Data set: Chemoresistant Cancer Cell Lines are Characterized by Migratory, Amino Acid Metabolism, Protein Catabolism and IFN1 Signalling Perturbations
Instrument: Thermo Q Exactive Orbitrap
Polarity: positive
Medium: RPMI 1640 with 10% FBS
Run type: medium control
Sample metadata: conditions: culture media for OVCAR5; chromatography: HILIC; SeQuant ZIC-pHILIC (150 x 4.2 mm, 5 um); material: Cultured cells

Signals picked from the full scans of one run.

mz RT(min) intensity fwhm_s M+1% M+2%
233.8691 5.81 9.1e5 9 - -
235.9527 5.81 7.1e5 13 - -
392.2879 5.81 5.2e5 8 - -
287.8149 5.81 4.7e5 9 - -
294.1546 5.82 9.4e5 13 - -
235.8668 5.82 7.2e5 11 - -
104.9589 5.84 1.0e6 58 - -
212.0845 5.84 6.9e5 8 - -
398.1741 5.84 6.8e5 13 - -
220.1292 5.84 5.0e5 14 - -
91.0544 5.85 1.1e6 13 - -
220.1069 5.87 6.5e5 13 - -
579.5341 5.88 5.9e5 22 - -
114.0874 5.88 5.7e5 8 - -
233.8832 5.88 4.8e5 8 - -
233.9606 5.88 4.7e5 9 - -
327.8470 5.90 3.1e6 113 - -
238.9149 5.90 2.0e6 126 - -
196.8840 5.90 1.9e6 126 - -
422.7441 5.90 8.2e5 54 - -
394.2899 5.90 6.1e5 16 - -
233.9239 5.96 1.2e6 8 - -
153.8595 5.96 8.3e5 69 - -
329.8449 5.96 6.1e5 55 - -
249.1846 5.96 4.9e5 7 - -
285.8160 5.97 2.6e6 122 - -
242.8805 5.97 2.0e6 35 - -
130.1591 5.97 1.1e6 91 - -
244.7902 5.97 5.0e5 23 - -
260.2221 5.97 4.9e5 10 - -
331.8131 5.97 4.8e5 18 - -
331.7243 5.99 6.4e5 45 - -
144.9341 6.00 1.3e6 32 - -
392.2878 6.00 6.1e5 7 - -
241.1545 6.00 5.6e5 10 - -
233.9391 6.02 9.5e5 17 - -
146.9341 6.02 7.1e5 43 - -
146.9737 6.04 7.0e5 5 - -
235.9377 6.05 9.7e5 7 - -
377.0454 6.07 6.5e5 50 - -
